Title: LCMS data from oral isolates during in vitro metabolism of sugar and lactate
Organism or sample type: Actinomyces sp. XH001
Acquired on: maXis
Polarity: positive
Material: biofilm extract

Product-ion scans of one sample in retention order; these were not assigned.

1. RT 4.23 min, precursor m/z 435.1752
131.056; 78 | 209.039; 76 | 232.959; 78 | 259.086; 75 | 284.910; 74 | 384.197; 101 | 384.694; 124 | 384.730; 86 | 387.029; 75 | 393.185; 86 | 432.165; 117 | 432.660; 201 | 433.162; 175 | 435.170; 999

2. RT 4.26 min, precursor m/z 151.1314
103.060; 66 | 107.074; 54 | 120.079; 107 | 121.037; 53 | 121.085; 47 | 122.090; 46 | 130.067; 56 | 132.003; 174 | 134.096; 396 | 135.104; 999 | 136.077; 85 | 136.108; 268 | 146.031; 58 | 151.132; 125

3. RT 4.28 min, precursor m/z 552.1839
174.082; 128 | 237.117; 119 | 239.123; 103 | 396.376; 111 | 399.146; 98 | 472.236; 101 | 501.211; 391 | 501.713; 188 | 526.261; 101 | 535.155; 110 | 549.678; 116 | 550.176; 147 | 550.283; 114 | 552.178; 999

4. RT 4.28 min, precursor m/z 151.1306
95.067; 72 | 105.036; 78 | 107.070; 95 | 117.057; 86 | 120.080; 86 | 121.098; 71 | 128.021; 74 | 128.988; 76 | 132.081; 91 | 133.100; 70 | 134.096; 336 | 135.104; 999 | 136.106; 217 | 151.127; 417

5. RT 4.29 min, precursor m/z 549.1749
145.020; 251 | 258.104; 235 | 384.957; 251 | 450.241; 298 | 487.686; 219 | 493.195; 231 | 498.709; 223 | 499.727; 227 | 501.214; 999 | 501.713; 380 | 502.211; 313 | 508.148; 243 | 512.197; 243 | 549.172; 282

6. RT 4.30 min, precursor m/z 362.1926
190.908; 34 | 218.095; 44 | 231.079; 37 | 231.100; 34 | 237.998; 42 | 246.916; 35 | 262.071; 40 | 288.976; 37 | 292.171; 53 | 322.016; 46 | 342.204; 38 | 351.000; 40 | 359.685; 43 | 362.191; 999

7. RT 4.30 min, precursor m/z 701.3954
319.916; 52 | 397.930; 59 | 414.961; 54 | 415.436; 57 | 416.979; 58 | 426.814; 70 | 458.966; 67 | 497.465; 60 | 602.050; 55 | 623.031; 55 | 637.937; 63 | 644.008; 560 | 660.143; 62 | 701.388; 999

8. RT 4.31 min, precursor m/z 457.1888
206.969; 54 | 366.076; 64 | 406.217; 222 | 406.717; 79 | 407.219; 68 | 408.211; 58 | 431.985; 49 | 448.360; 55 | 454.173; 115 | 454.213; 72 | 454.679; 83 | 455.174; 63 | 455.674; 72 | 457.184; 999

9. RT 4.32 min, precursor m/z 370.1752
134.057; 518 | 154.072; 466 | 227.989; 533 | 243.941; 729 | 251.029; 503 | 328.001; 999 | 332.884; 511 | 337.943; 586 | 339.005; 496 | 348.001; 511 | 349.002; 977 | 350.004; 488 | 353.016; 511 | 358.008; 488

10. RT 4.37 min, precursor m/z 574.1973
227.067; 115 | 264.953; 152 | 277.094; 117 | 429.099; 125 | 469.031; 158 | 500.030; 136 | 514.214; 168 | 523.227; 443 | 523.722; 566 | 524.227; 192 | 524.724; 129 | 571.678; 243 | 572.206; 117 | 574.192; 999

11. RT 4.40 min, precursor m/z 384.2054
188.113; 43 | 221.106; 40 | 243.121; 53 | 312.900; 59 | 313.201; 43 | 321.110; 42 | 324.958; 44 | 331.217; 65 | 340.028; 40 | 348.150; 42 | 361.022; 39 | 381.698; 38 | 382.214; 46 | 384.203; 999

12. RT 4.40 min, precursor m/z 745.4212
402.972; 89 | 421.065; 77 | 435.787; 99 | 494.367; 94 | 498.989; 101 | 537.035; 77 | 556.069; 107 | 578.129; 86 | 682.179; 97 | 688.383; 86 | 705.965; 125 | 705.997; 101 | 722.967; 82 | 745.415; 999

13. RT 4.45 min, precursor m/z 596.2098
382.034; 97 | 471.094; 92 | 493.916; 89 | 520.983; 92 | 536.236; 109 | 536.736; 140 | 537.234; 88 | 545.235; 190 | 545.732; 133 | 546.240; 89 | 593.197; 194 | 593.692; 145 | 594.195; 91 | 596.210; 999

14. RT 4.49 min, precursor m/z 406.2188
171.039; 32 | 179.040; 35 | 189.059; 35 | 200.104; 36 | 232.124; 31 | 276.167; 33 | 301.995; 31 | 313.210; 36 | 348.425; 36 | 381.987; 31 | 397.014; 35 | 403.198; 34 | 404.708; 37 | 406.215; 999

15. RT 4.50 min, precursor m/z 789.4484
107.968; 75 | 171.064; 91 | 172.058; 71 | 256.017; 67 | 347.942; 58 | 412.480; 85 | 443.968; 61 | 518.859; 68 | 622.032; 64 | 638.973; 65 | 644.013; 85 | 687.976; 81 | 729.703; 75 | 789.446; 999

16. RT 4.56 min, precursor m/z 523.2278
233.065; 79 | 354.394; 54 | 427.723; 55 | 436.705; 91 | 458.228; 76 | 464.263; 55 | 472.256; 250 | 472.753; 93 | 480.771; 64 | 483.256; 62 | 520.220; 115 | 520.718; 95 | 521.226; 91 | 523.224; 999

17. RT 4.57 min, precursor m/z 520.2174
145.022; 172 | 218.098; 192 | 277.096; 243 | 401.212; 187 | 441.873; 174 | 458.229; 364 | 461.758; 207 | 463.753; 177 | 469.770; 200 | 472.254; 584 | 472.754; 451 | 473.258; 392 | 480.754; 179 | 520.217; 999

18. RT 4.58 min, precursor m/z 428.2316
144.979; 36 | 175.002; 43 | 183.011; 37 | 196.096; 39 | 210.119; 37 | 226.953; 37 | 255.072; 37 | 288.989; 41 | 357.190; 42 | 382.921; 35 | 418.231; 53 | 425.221; 36 | 426.221; 36 | 428.230; 999

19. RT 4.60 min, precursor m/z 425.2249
144.075; 643 | 189.103; 583 | 233.065; 504 | 255.008; 613 | 259.083; 504 | 319.201; 594 | 331.213; 890 | 341.939; 682 | 365.936; 504 | 385.221; 514 | 400.839; 920 | 403.200; 534 | 417.743; 583 | 425.225; 999

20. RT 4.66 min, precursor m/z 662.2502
283.990; 149 | 334.917; 137 | 473.702; 147 | 480.902; 147 | 611.265; 240 | 611.766; 226 | 612.288; 247 | 613.751; 144 | 641.475; 147 | 641.517; 140 | 658.003; 140 | 659.248; 361 | 659.983; 999 | 662.251; 512

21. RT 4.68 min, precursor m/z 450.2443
161.062; 62 | 188.100; 66 | 221.094; 75 | 248.913; 62 | 253.061; 61 | 319.112; 61 | 330.015; 83 | 359.247; 79 | 439.246; 72 | 439.755; 68 | 447.539; 74 | 447.712; 65 | 447.764; 68 | 450.244; 999

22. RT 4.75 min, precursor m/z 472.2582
133.088; 64 | 188.104; 52 | 210.112; 82 | 232.126; 78 | 254.139; 45 | 298.172; 47 | 354.064; 44 | 413.277; 44 | 431.191; 44 | 451.066; 48 | 460.523; 44 | 461.263; 64 | 469.243; 78 | 472.255; 999

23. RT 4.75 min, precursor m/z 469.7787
133.083; 999 | 166.094; 596 | 196.085; 660 | 219.992; 688 | 311.999; 559 | 338.156; 587 | 359.266; 532 | 376.708; 862 | 408.002; 541 | 412.048; 706 | 419.013; 715 | 427.937; 623 | 450.973; 596 | 461.263; 999

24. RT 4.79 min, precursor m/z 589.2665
255.999; 95 | 348.161; 82 | 447.371; 105 | 504.749; 83 | 538.292; 213 | 538.793; 217 | 539.298; 104 | 539.798; 83 | 546.771; 157 | 564.061; 93 | 586.260; 317 | 587.259; 185 | 587.739; 152 | 589.264; 999

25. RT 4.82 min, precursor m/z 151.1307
93.061; 83 | 108.074; 65 | 108.986; 85 | 110.007; 71 | 110.976; 112 | 118.064; 90 | 120.080; 267 | 122.057; 86 | 122.097; 71 | 132.002; 66 | 134.095; 645 | 135.103; 999 | 136.108; 237 | 151.130; 411

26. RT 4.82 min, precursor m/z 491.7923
133.087; 624 | 144.074; 472 | 188.100; 534 | 227.965; 444 | 232.129; 999 | 233.068; 437 | 243.131; 486 | 276.160; 513 | 381.695; 465 | 412.961; 472 | 459.862; 451 | 483.276; 437 | 483.775; 458 | 484.291; 437

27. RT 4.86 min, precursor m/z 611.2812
384.922; 90 | 451.083; 83 | 494.098; 90 | 519.848; 86 | 524.272; 93 | 560.303; 346 | 560.804; 348 | 561.314; 112 | 561.828; 102 | 569.311; 90 | 608.262; 243 | 608.764; 224 | 609.265; 138 | 611.275; 999

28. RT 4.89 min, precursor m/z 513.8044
144.080; 637 | 177.112; 799 | 188.102; 733 | 210.113; 628 | 230.861; 618 | 254.142; 599 | 286.064; 618 | 298.158; 599 | 298.674; 656 | 483.271; 580 | 505.290; 999 | 505.780; 875 | 511.339; 590 | 513.799; 990

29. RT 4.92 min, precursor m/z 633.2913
144.080; 108 | 233.068; 92 | 372.851; 85 | 573.807; 88 | 582.319; 382 | 582.766; 105 | 582.826; 257 | 583.329; 150 | 584.838; 112 | 585.291; 85 | 630.280; 391 | 630.781; 85 | 631.279; 178 | 633.288; 999

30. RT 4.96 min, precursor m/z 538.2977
177.116; 45 | 188.113; 47 | 225.080; 51 | 232.124; 85 | 254.142; 45 | 263.151; 49 | 359.972; 45 | 408.919; 51 | 502.409; 49 | 523.193; 50 | 527.310; 121 | 535.804; 86 | 536.318; 77 | 538.296; 999
